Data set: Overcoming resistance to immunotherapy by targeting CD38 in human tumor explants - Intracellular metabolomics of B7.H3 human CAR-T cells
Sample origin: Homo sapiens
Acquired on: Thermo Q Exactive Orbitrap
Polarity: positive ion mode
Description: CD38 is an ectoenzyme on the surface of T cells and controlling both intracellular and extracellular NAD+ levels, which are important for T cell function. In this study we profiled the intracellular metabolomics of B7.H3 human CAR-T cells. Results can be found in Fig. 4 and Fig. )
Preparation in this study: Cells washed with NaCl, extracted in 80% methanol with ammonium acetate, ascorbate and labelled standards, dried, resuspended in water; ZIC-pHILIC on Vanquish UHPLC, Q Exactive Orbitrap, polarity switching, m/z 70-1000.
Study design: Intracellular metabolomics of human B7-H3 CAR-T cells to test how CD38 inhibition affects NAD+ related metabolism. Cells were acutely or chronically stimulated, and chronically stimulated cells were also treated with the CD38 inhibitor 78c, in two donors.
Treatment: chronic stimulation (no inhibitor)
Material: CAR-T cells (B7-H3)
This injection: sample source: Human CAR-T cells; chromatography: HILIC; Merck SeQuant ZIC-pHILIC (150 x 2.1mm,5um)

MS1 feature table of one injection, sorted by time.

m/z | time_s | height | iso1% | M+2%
167.129 | 39 | 2.5e5 | - | -
100.087 | 39 | 2.5e5 | - | -
88.051 | 39 | 2.4e5 | - | -
113.046 | 39 | 2.4e5 | - | -
246.135 | 39 | 2.3e5 | - | -
166.109 | 39 | 2.3e5 | - | -
244.119 | 39 | 2.2e5 | - | -
98.071 | 49 | 2.0e6 | - | -
103.087 | 49 | 1.9e6 | - | -
119.082 | 49 | 9.1e5 | - | -
128.118 | 49 | 3.7e5 | - | -
86.080 | 49 | 2.2e5 | - | -
119.082 | 60 | 6.9e5 | - | -
169.109 | 66 | 4.0e5 | - | -
197.104 | 66 | 3.2e5 | - | -
194.104 | 66 | 2.9e5 | - | -
208.120 | 66 | 2.6e5 | - | -
103.087 | 73 | 2.2e6 | - | -
86.084 | 73 | 2.2e5 | - | -
150.103 | 78 | 2.3e6 | - | -
145.097 | 78 | 2.2e6 | - | -
220.120 | 78 | 2.2e6 | - | -
153.114 | 78 | 2.1e6 | - | -
129.102 | 78 | 2.1e6 | - | -
142.098 | 78 | 2.1e6 | - | -
217.120 | 78 | 2.1e6 | - | -
164.093 | 78 | 2.1e6 | - | -
206.104 | 78 | 2.1e6 | - | -
175.098 | 78 | 2.0e6 | - | -
131.082 | 78 | 2.0e6 | - | -
207.124 | 78 | 2.0e6 | - | -
209.104 | 78 | 1.9e6 | - | -
183.088 | 78 | 1.9e6 | - | -
142.061 | 78 | 1.9e6 | - | -
87.092 | 78 | 1.9e6 | - | -
178.109 | 78 | 1.8e6 | - | -
158.093 | 78 | 1.8e6 | - | -
183.124 | 78 | 1.8e6 | - | -
184.108 | 78 | 1.8e6 | - | -
195.088 | 78 | 1.7e6 | - | -
195.124 | 78 | 1.7e6 | - | -
144.077 | 78 | 1.6e6 | - | -
177.114 | 78 | 1.6e6 | - | -
99.055 | 78 | 1.6e6 | - | -
168.077 | 78 | 1.6e6 | - | -
202.109 | 78 | 1.5e6 | - | -
164.082 | 78 | 1.5e6 | - | -
182.093 | 78 | 1.5e6 | - | -
191.093 | 78 | 1.5e6 | - | -
139.087 | 78 | 1.4e6 | - | -
111.055 | 78 | 1.4e6 | - | -
205.109 | 78 | 1.4e6 | - | -
124.051 | 78 | 1.4e6 | - | -
180.088 | 78 | 1.4e6 | - | -
232.120 | 78 | 1.4e6 | - | -
141.066 | 78 | 1.4e6 | - | -
222.135 | 78 | 1.4e6 | - | -
148.087 | 78 | 1.3e6 | - | -
223.119 | 78 | 1.3e6 | - | -
176.093 | 78 | 1.3e6 | - | -
236.115 | 78 | 1.3e6 | - | -
180.113 | 78 | 1.2e6 | - | -
185.104 | 78 | 1.2e6 | - | -
218.104 | 78 | 1.2e6 | - | -
192.125 | 78 | 1.2e6 | - | -
161.082 | 78 | 1.2e6 | - | -
156.113 | 78 | 1.2e6 | - | -
89.071 | 78 | 1.2e6 | - | -
234.135 | 78 | 1.2e6 | - | -
113.082 | 78 | 1.2e6 | - | -
143.082 | 78 | 1.1e6 | - | -
129.066 | 78 | 1.1e6 | - | -
233.115 | 78 | 1.1e6 | - | -
109.076 | 78 | 1.1e6 | - | -
134.071 | 78 | 1.0e6 | - | -
189.114 | 78 | 1.0e6 | - | -
150.066 | 78 | 1.0e6 | - | -
87.055 | 78 | 1.0e6 | - | -
204.125 | 78 | 1.0e6 | - | -
182.129 | 78 | 9.9e5 | - | -
192.088 | 78 | 9.9e5 | - | -
178.098 | 78 | 9.9e5 | - | -
182.104 | 78 | 9.8e5 | - | -
169.072 | 78 | 9.7e5 | - | -
199.119 | 78 | 9.7e5 | - | -
114.103 | 78 | 9.4e5 | - | -
123.055 | 78 | 9.3e5 | - | -
100.051 | 78 | 9.3e5 | - | -
221.104 | 78 | 9.2e5 | - | -
181.072 | 78 | 9.1e5 | - | -
141.102 | 78 | 9.1e5 | - | -
216.125 | 78 | 9.1e5 | - | -
108.056 | 78 | 9.1e5 | - | -
177.077 | 78 | 9.0e5 | - | -
139.062 | 78 | 8.9e5 | - | -
127.062 | 78 | 8.7e5 | - | -
196.108 | 78 | 8.5e5 | - | -
154.061 | 78 | 8.4e5 | - | -
188.093 | 78 | 8.4e5 | - | -
245.115 | 78 | 8.4e5 | - | -
127.050 | 78 | 8.4e5 | - | -
219.124 | 78 | 8.3e5 | - | -
246.135 | 78 | 8.3e5 | - | -
99.092 | 78 | 8.2e5 | - | -
128.118 | 78 | 8.2e5 | - | -
155.082 | 78 | 8.2e5 | - | -
152.093 | 78 | 8.2e5 | - | -
135.067 | 78 | 8.0e5 | - | -
84.056 | 78 | 7.9e5 | - | -
198.124 | 78 | 7.7e5 | - | -
157.097 | 78 | 7.6e5 | - | -
231.136 | 78 | 7.5e5 | - | -
152.118 | 78 | 7.5e5 | - | -
130.061 | 78 | 7.5e5 | - | -
204.088 | 78 | 7.3e5 | - | -
75.055 | 78 | 7.3e5 | - | -
125.108 | 78 | 7.2e5 | - | -
172.072 | 78 | 7.0e5 | - | -
186.124 | 78 | 6.9e5 | - | -
229.120 | 78 | 6.8e5 | - | -
162.103 | 78 | 6.8e5 | - | -
168.088 | 78 | 6.7e5 | - | -
127.098 | 78 | 6.6e5 | - | -
166.109 | 78 | 6.6e5 | - | -
180.077 | 78 | 6.6e5 | - | -
252.110 | 78 | 6.6e5 | - | -
167.129 | 78 | 6.5e5 | - | -
194.093 | 78 | 6.5e5 | - | -
115.050 | 78 | 6.2e5 | - | -
170.129 | 78 | 6.1e5 | - | -
113.107 | 78 | 6.1e5 | - | -
191.129 | 78 | 5.9e5 | - | -
100.087 | 78 | 5.9e5 | - | -
111.067 | 78 | 5.8e5 | - | -
123.092 | 78 | 5.7e5 | - | -
244.119 | 78 | 5.6e5 | - | -
187.098 | 78 | 5.6e5 | - | -
173.082 | 78 | 5.3e5 | - | -
120.056 | 78 | 5.2e5 | - | -
150.078 | 78 | 5.2e5 | - | -
214.109 | 78 | 5.1e5 | - | -
113.046 | 78 | 5.1e5 | - | -
169.097 | 78 | 5.0e5 | - | -
153.066 | 78 | 5.0e5 | - | -
206.140 | 78 | 4.9e5 | - | -
230.104 | 78 | 4.8e5 | - | -
159.113 | 78 | 4.7e5 | - | -
114.055 | 78 | 4.7e5 | - | -
208.109 | 78 | 4.7e5 | - | -
174.078 | 78 | 4.6e5 | - | -
121.076 | 78 | 4.6e5 | - | -
88.051 | 78 | 4.5e5 | - | -
85.040 | 78 | 4.4e5 | - | -
164.119 | 78 | 4.4e5 | - | -
243.135 | 78 | 4.3e5 | - | -
166.072 | 78 | 4.3e5 | - | -
139.050 | 78 | 4.1e5 | - | -
239.150 | 78 | 4.0e5 | - | -
176.082 | 78 | 4.0e5 | - | -
107.061 | 78 | 3.9e5 | - | -
241.120 | 78 | 3.6e5 | - | -
228.124 | 78 | 3.6e5 | - | -
100.039 | 78 | 3.4e5 | - | -
245.151 | 78 | 3.4e5 | - | -
178.073 | 78 | 3.2e5 | - | -
190.098 | 78 | 2.9e5 | - | -
249.135 | 78 | 2.6e5 | - | -
84.045 | 78 | 2.4e5 | - | -
185.092 | 78 | 2.3e5 | - | -
211.181 | 82 | 4.3e5 | - | -
119.082 | 84 | 1.2e6 | - | -
880.591 | 94 | 3.1e5 | - | -
682.364 | 94 | 2.8e5 | - | -
603.536 | 94 | 2.5e5 | - | -
814.561 | 94 | 2.4e5 | - | -
840.574 | 94 | 2.4e5 | - | -
638.338 | 96 | 1.9e6 | 31 | -
637.306 | 96 | 1.9e6 | 35 | -
904.592 | 96 | 1.6e6 | 54 | -
748.528 | 96 | 1.4e6 | 47 | -
663.455 | 96 | 8.0e5 | - | -
627.535 | 96 | 7.9e5 | 42 | -
621.311 | 96 | 7.9e5 | 42 | -
702.214 | 96 | 6.8e5 | 59 | 50
934.642 | 96 | 5.8e5 | 80 | -
838.561 | 96 | 5.8e5 | 49 | -
860.617 | 96 | 5.2e5 | - | -
902.577 | 96 | 4.3e5 | 67 | -
887.564 | 96 | 3.8e5 | 50 | -
812.546 | 96 | 3.8e5 | - | -
738.544 | 96 | 3.5e5 | - | -
801.554 | 96 | 3.4e5 | - | -
778.232 | 96 | 3.4e5 | 194 | -
852.251 | 96 | 3.0e5 | - | -
629.551 | 96 | 2.7e5 | - | -
851.252 | 96 | 2.5e5 | - | -
782.603 | 96 | 2.5e5 | - | -
886.558 | 96 | 2.3e5 | - | -
724.529 | 97 | 2.3e6 | 40 | 17
752.558 | 97 | 1.2e6 | - | -
